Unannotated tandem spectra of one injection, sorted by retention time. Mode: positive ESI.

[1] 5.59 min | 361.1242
Mass: 117.060; 119.069; 120.080; 132.078; 136.072; 144.082; 146.054; 146.092; 148.075; 158.974; 160.074; 160.973; 161.070; 169.079; 174.091; 175.093; 176.066; 186.972; 188.072; 188.108; 188.968; 189.076; 192.103; 196.103; 203.090; 205.110; 215.090; 256.002; 257.141; 258.001; 269.142; 280.142; 294.122; 336.144; 338.162; 348.184
rel_int: 14; 16; 30; 21; 26; 16; 15; 27; 25; 62; 14; 65; 17; 30; 39; 14; 14; 23; 14; 14; 17; 45; 24; 14; 82; 30; 16; 100; 26; 67; 15; 31; 23; 18; 13; 14

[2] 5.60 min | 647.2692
Mass: 120.080; 130.063; 186.093; 187.085; 188.073; 190.085; 205.092; 229.096; 233.084; 255.112; 256.117; 273.124; 285.124; 286.130; 299.137; 300.137; 301.082; 301.115; 301.164; 326.133; 327.136; 329.153; 332.143; 347.164; 383.159; 411.160; 413.175; 441.166; 442.163; 443.179; 515.238; 647.272
rel_int: 3; 3; 4; 4; 4; 5; 6; 6; 3; 15; 4; 4; 3; 5; 100; 14; 3; 9; 5; 5; 17; 4; 3; 4; 5; 3; 6; 12; 3; 9; 6; 23

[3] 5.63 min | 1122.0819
Mass: 84.040; 101.071; 120.080; 129.101; 136.075; 141.101; 147.077; 169.099; 186.128; 201.123; 216.100; 219.151; 229.116; 230.116; 231.100; 243.130; 247.146; 248.125; 249.126; 270.144; 276.137; 283.143; 288.155; 297.154; 330.155; 398.206; 400.214; 416.214; 417.210; 418.214; 440.212; 509.251; 529.258; 539.259; 702.348; 815.424
rel_int: 7; 10; 60; 17; 47; 8; 21; 12; 8; 9; 10; 11; 25; 15; 9; 8; 11; 53; 13; 22; 10; 9; 8; 7; 7; 24; 11; 100; 36; 11; 27; 7; 8; 9; 15; 10

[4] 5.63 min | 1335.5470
Mass: 106.059; 120.079; 129.101; 130.049; 136.074; 145.096; 147.075; 160.043; 169.099; 204.089; 230.109; 242.153; 248.124; 249.127; 255.114; 270.143; 271.143; 274.089; 276.130; 288.153; 333.088; 382.205; 398.198; 399.209; 416.210; 417.213; 418.227; 440.213; 441.218; 544.271; 702.333; 1329.369; 1329.504; 1329.584; 1329.708; 1329.960
rel_int: 7; 6; 12; 6; 11; 5; 11; 21; 14; 7; 7; 5; 38; 5; 5; 29; 6; 5; 8; 5; 5; 5; 14; 5; 100; 27; 6; 13; 5; 14; 9; 5; 5; 7; 5; 6

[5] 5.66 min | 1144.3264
Mass: 86.095; 101.067; 120.079; 129.102; 136.076; 141.099; 147.074; 201.123; 216.096; 247.148; 248.123; 251.101; 270.143; 276.134; 284.155; 288.140; 297.167; 312.151; 357.134; 359.164; 398.190; 399.209; 400.211; 416.214; 417.216; 422.199; 440.178; 440.216; 526.257; 527.211; 556.272; 592.307; 702.349; 703.328; 815.429; 944.450
rel_int: 9; 7; 34; 8; 39; 11; 19; 8; 16; 7; 45; 7; 13; 9; 7; 7; 7; 7; 9; 10; 24; 16; 8; 100; 21; 11; 8; 13; 12; 7; 8; 7; 9; 8; 8; 9

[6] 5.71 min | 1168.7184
Mass: 115.079; 120.081; 129.102; 130.047; 136.076; 137.075; 147.075; 160.039; 169.095; 184.073; 212.102; 215.137; 223.100; 229.113; 230.114; 234.117; 248.125; 270.118; 270.147; 276.132; 277.132; 283.144; 311.139; 333.090; 342.200; 376.186; 398.201; 399.202; 416.211; 417.211; 437.189; 439.191; 440.213; 702.343; 758.560; 944.475
rel_int: 6; 29; 21; 12; 23; 9; 18; 17; 17; 10; 9; 8; 8; 8; 22; 8; 42; 6; 19; 21; 7; 9; 7; 13; 7; 8; 14; 10; 100; 23; 13; 7; 14; 12; 11; 8

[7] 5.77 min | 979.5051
Mass: 120.079; 129.096; 136.073; 137.073; 147.070; 169.092; 173.123; 202.124; 216.092; 219.152; 229.117; 230.107; 231.094; 248.123; 270.141; 276.131; 283.131; 288.150; 297.160; 316.168; 379.156; 380.186; 398.203; 399.183; 416.214; 417.213; 422.197; 440.206; 494.205; 500.272; 544.270; 606.279; 644.292; 702.345; 815.442; 858.349
rel_int: 71; 17; 63; 11; 27; 13; 14; 16; 26; 10; 15; 14; 15; 50; 20; 15; 14; 9; 9; 10; 10; 12; 24; 10; 100; 23; 14; 27; 13; 11; 11; 15; 10; 13; 10; 10

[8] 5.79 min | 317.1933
Mass: 95.047; 97.061; 113.057; 123.042; 141.053; 142.057; 169.046; 170.053
rel_int: 19; 7; 25; 4; 100; 6; 60; 5

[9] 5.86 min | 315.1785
Mass: 83.050; 95.039; 98.983; 111.039; 125.020; 126.025; 139.039; 141.052; 167.032; 169.047
rel_int: 5; 4; 3; 6; 100; 5; 14; 4; 31; 3

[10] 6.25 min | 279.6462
Mass: 86.095; 98.980; 104.108; 112.989; 118.921; 124.998; 128.988; 131.000; 136.929; 146.996; 147.037; 149.022; 153.018; 154.941; 155.035; 162.945; 165.007; 166.984; 172.955; 180.957; 181.026; 184.072; 185.052; 185.070; 189.039; 190.963; 192.956; 196.950; 198.967; 203.067; 216.978; 228.981; 240.099; 241.105; 246.997; 257.116
rel_int: 10; 9; 29; 6; 9; 35; 6; 9; 24; 5; 5; 9; 4; 10; 8; 5; 9; 4; 15; 12; 18; 100; 6; 8; 4; 31; 7; 5; 12; 4; 40; 6; 28; 6; 4; 4

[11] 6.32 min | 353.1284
Mass: 106.061; 118.062; 120.078; 130.063; 131.069; 132.075; 134.065; 144.079; 145.088; 146.059; 146.094; 158.975; 160.972; 161.073; 162.970; 169.078; 172.075; 174.090; 175.094; 176.071; 177.074; 184.070; 186.970; 188.069; 189.074; 201.077; 202.091; 203.091; 205.108; 206.114; 215.094; 256.002; 257.998; 336.147; 337.148; 338.160
rel_int: 11; 13; 16; 22; 10; 14; 8; 32; 11; 14; 41; 89; 62; 9; 9; 17; 24; 34; 27; 13; 16; 18; 28; 23; 45; 11; 9; 100; 54; 11; 16; 34; 29; 11; 9; 16

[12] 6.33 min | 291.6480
Mass: 86.094; 91.057; 93.067; 98.971; 103.049; 104.105; 112.991; 118.918; 124.999; 131.002; 136.932; 149.008; 154.938; 154.999; 162.940; 163.007; 172.950; 174.953; 180.954; 181.026; 184.071; 185.072; 190.964; 192.961; 194.953; 198.968; 210.966; 216.977; 228.977; 233.921; 240.096; 242.045; 255.000; 256.003; 258.037; 275.987
rel_int: 7; 9; 7; 9; 5; 44; 9; 7; 44; 22; 14; 14; 11; 8; 10; 9; 11; 8; 13; 8; 100; 6; 36; 12; 6; 25; 20; 48; 23; 7; 16; 5; 6; 7; 9; 6

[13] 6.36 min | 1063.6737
Mass: 104.106; 184.073; 483.250; 502.331; 520.342; 521.345; 522.349; 526.332; 542.324; 543.328; 544.341; 545.345; 546.348; 1063.678
rel_int: 25; 47; 9; 5; 100; 26; 5; 5; 20; 6; 89; 25; 4; 15

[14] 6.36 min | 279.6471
Mass: 81.064; 86.095; 95.084; 98.979; 104.106; 105.114; 112.989; 118.919; 124.999; 131.000; 136.930; 149.011; 154.941; 162.946; 163.014; 166.065; 167.025; 172.951; 180.956; 184.072; 185.072; 190.962; 192.958; 198.967; 208.008; 210.966; 216.979; 217.981; 228.946; 228.980; 240.096; 244.025; 246.988; 254.993; 258.040
rel_int: 3; 13; 3; 4; 34; 4; 20; 6; 21; 6; 18; 9; 21; 12; 6; 7; 3; 28; 18; 100; 6; 37; 11; 24; 4; 10; 43; 4; 3; 14; 5; 7; 4; 5; 5

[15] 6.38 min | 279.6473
Mass: 83.050; 84.953; 86.096; 96.091; 98.982; 102.924; 104.107; 105.110; 112.990; 118.916; 124.999; 131.000; 136.931; 140.928; 149.013; 154.940; 162.945; 167.021; 167.083; 172.928; 172.950; 179.084; 180.957; 181.033; 184.073; 185.078; 190.940; 190.964; 192.956; 198.968; 201.041; 210.966; 216.980; 228.976; 230.986; 254.996
rel_int: 3; 4; 4; 6; 7; 3; 38; 4; 12; 4; 37; 12; 14; 4; 18; 18; 29; 8; 4; 4; 17; 4; 17; 4; 100; 6; 4; 31; 9; 27; 5; 9; 35; 20; 5; 5

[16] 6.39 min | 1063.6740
Mass: 84.045; 86.094; 104.106; 120.079; 136.078; 146.982; 184.073; 185.077; 219.160; 220.158; 230.115; 235.123; 247.128; 248.125; 254.160; 337.278; 416.216; 483.249; 484.249; 502.324; 520.338; 521.351; 526.325; 542.252; 542.323; 543.324; 544.341; 545.343; 546.344; 600.280; 778.707; 780.554; 1061.639; 1063.667
rel_int: 5; 5; 82; 27; 6; 10; 100; 6; 5; 6; 5; 5; 6; 8; 6; 6; 13; 58; 22; 6; 75; 26; 11; 7; 75; 12; 81; 27; 18; 6; 6; 7; 6; 11

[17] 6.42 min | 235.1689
Mass: 105.072; 107.049; 163.081; 179.107; 180.108; 219.140; 235.171
rel_int: 5; 10; 13; 100; 8; 7; 86

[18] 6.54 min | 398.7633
Mass: 86.095; 98.985; 115.963; 123.013; 124.997; 148.961; 163.015; 184.073; 209.198; 216.980; 239.093; 239.247; 257.110; 295.200; 296.296; 313.213; 314.213; 319.195; 331.206; 337.139; 337.206; 338.207; 339.214; 345.180; 345.228; 355.214
rel_int: 6; 7; 4; 3; 13; 3; 18; 11; 3; 5; 4; 6; 3; 4; 4; 6; 3; 22; 8; 3; 100; 14; 5; 4; 4; 3

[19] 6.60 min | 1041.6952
Mass: 104.106; 184.073; 459.251; 478.331; 496.342; 497.348; 498.350; 518.323; 519.330; 528.344; 546.358; 547.362; 548.363; 1041.696
rel_int: 27; 59; 6; 5; 100; 25; 4; 12; 4; 5; 91; 24; 5; 10

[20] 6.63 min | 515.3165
Mass: 101.059; 104.091; 104.108; 109.102; 124.999; 146.957; 146.983; 181.026; 184.077; 216.977; 300.150; 312.290; 313.204; 313.275; 314.280; 337.211; 437.195; 449.199; 459.252
rel_int: 3; 7; 44; 5; 4; 3; 19; 4; 13; 3; 5; 8; 3; 27; 5; 3; 3; 7; 100

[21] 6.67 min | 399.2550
Mass: 95.087; 98.983; 105.070; 105.110; 109.095; 115.959; 124.999; 143.011; 155.013; 162.950; 163.016; 164.019; 165.011; 166.065; 181.025; 184.074; 198.966; 199.070; 216.983; 240.099; 247.943; 264.268; 313.202; 317.178; 319.196; 320.202; 331.211; 335.187; 337.208; 338.203; 355.215; 389.103; 397.255
rel_int: 6; 18; 4; 4; 3; 5; 11; 4; 4; 4; 26; 3; 6; 5; 6; 22; 4; 5; 5; 5; 4; 5; 8; 4; 47; 10; 12; 4; 100; 15; 4; 3; 3

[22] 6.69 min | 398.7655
Mass: 86.094; 124.999; 141.018; 163.015; 166.064; 181.022; 184.074; 198.974; 199.056; 216.987; 224.105; 247.933; 258.049; 262.247; 295.195; 313.203; 318.179; 319.194; 320.198; 331.215; 335.192; 337.205; 338.209; 355.219; 356.224; 380.266
rel_int: 6; 14; 4; 10; 5; 7; 23; 5; 3; 9; 5; 3; 3; 4; 3; 5; 3; 31; 8; 13; 5; 100; 14; 6; 4; 3

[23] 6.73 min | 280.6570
Mass: 86.098; 104.063; 104.108; 105.113; 112.992; 113.994; 118.919; 125.001; 131.003; 135.924; 136.932; 149.015; 154.943; 162.948; 172.955; 180.959; 181.027; 181.965; 184.075; 185.083; 190.965; 192.957; 195.969; 196.953; 198.971; 200.973; 210.966; 216.983; 228.980; 234.993; 240.033; 240.100; 244.027; 246.992; 254.997; 258.044
rel_int: 6; 3; 47; 4; 20; 4; 14; 30; 21; 3; 26; 9; 20; 18; 25; 19; 4; 3; 100; 8; 37; 14; 4; 5; 33; 4; 10; 40; 31; 4; 4; 4; 5; 5; 6; 4

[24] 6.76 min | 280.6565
Mass: 79.054; 86.095; 104.108; 112.990; 118.921; 124.999; 131.003; 136.932; 149.013; 150.025; 154.942; 162.948; 166.064; 172.952; 180.955; 184.073; 185.077; 190.964; 192.952; 196.950; 198.966; 210.965; 216.980; 226.013; 228.979; 258.035
rel_int: 4; 6; 18; 18; 8; 23; 14; 16; 10; 4; 15; 11; 9; 19; 17; 100; 8; 31; 3; 4; 22; 8; 33; 3; 18; 6

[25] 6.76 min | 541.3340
Mass: 86.096; 104.106; 146.982; 184.074; 198.970; 216.981; 240.100; 339.223; 339.292; 340.294; 445.208; 475.218; 485.268; 486.279; 504.347; 505.346
rel_int: 4; 66; 24; 17; 4; 6; 6; 6; 27; 4; 4; 8; 100; 7; 9; 4

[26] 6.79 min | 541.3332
Mass: 86.095; 104.106; 105.064; 124.995; 146.064; 146.982; 152.058; 172.946; 184.074; 185.076; 198.972; 337.209; 339.288; 340.308; 466.681; 475.207; 478.341; 485.266; 486.262; 486.288; 504.346
rel_int: 13; 34; 4; 4; 4; 19; 11; 4; 21; 9; 5; 7; 18; 4; 4; 6; 6; 100; 5; 5; 6

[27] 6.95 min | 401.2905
Mass: 81.033; 86.097; 96.086; 98.984; 109.102; 110.976; 123.115; 133.067; 136.926; 163.016; 181.028; 184.074; 198.967; 216.978; 217.074; 239.089; 257.098; 264.265; 265.276; 278.283; 295.195; 313.207; 319.196; 320.197; 321.191; 323.196; 331.208; 332.217; 337.204; 338.212; 341.199; 356.217
rel_int: 5; 7; 5; 7; 10; 5; 7; 7; 5; 10; 8; 22; 7; 6; 7; 4; 5; 5; 4; 4; 5; 10; 43; 17; 4; 4; 11; 9; 100; 27; 9; 5

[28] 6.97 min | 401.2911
Mass: 81.034; 95.087; 97.101; 98.985; 99.045; 109.027; 115.963; 125.001; 127.037; 154.940; 163.016; 179.106; 180.958; 181.025; 184.073; 211.103; 216.977; 239.227; 264.275; 313.208; 319.192; 320.195; 331.218; 337.207; 338.208; 341.195; 356.214; 360.220
rel_int: 8; 8; 8; 6; 5; 6; 5; 8; 8; 7; 32; 4; 5; 10; 35; 7; 7; 5; 4; 12; 46; 19; 15; 100; 27; 8; 10; 5

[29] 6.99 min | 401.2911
Mass: 86.096; 95.083; 115.966; 124.998; 128.988; 146.965; 147.001; 154.937; 163.014; 183.029; 184.072; 209.115; 215.092; 216.974; 239.234; 257.244; 264.268; 283.266; 285.137; 288.909; 313.191; 319.197; 320.196; 321.203; 331.218; 332.217; 337.205; 338.210; 341.201; 355.214; 369.210
rel_int: 3; 7; 3; 8; 7; 4; 4; 4; 24; 3; 18; 3; 4; 6; 4; 5; 4; 6; 3; 3; 6; 33; 9; 3; 6; 3; 100; 19; 4; 5; 3

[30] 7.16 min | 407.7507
Mass: 86.097; 91.053; 95.085; 102.088; 119.084; 124.999; 140.981; 143.000; 155.985; 163.015; 168.998; 171.032; 174.988; 183.030; 184.073; 189.005; 190.017; 191.004; 191.036; 195.057; 205.020; 225.038; 240.093; 256.023; 262.255; 264.241; 264.268; 267.098; 269.238; 281.089; 283.263; 295.199; 333.154; 334.169; 335.168; 336.174
rel_int: 10; 6; 8; 4; 7; 16; 5; 8; 4; 21; 5; 5; 10; 8; 100; 25; 5; 10; 8; 5; 9; 6; 7; 6; 17; 6; 26; 4; 4; 5; 9; 4; 10; 16; 17; 6

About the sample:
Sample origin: Homo sapiens
Instrument: maXis
Study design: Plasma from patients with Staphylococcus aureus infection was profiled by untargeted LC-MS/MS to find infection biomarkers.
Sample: material: plasma
Study: S aureus infection biomarkers
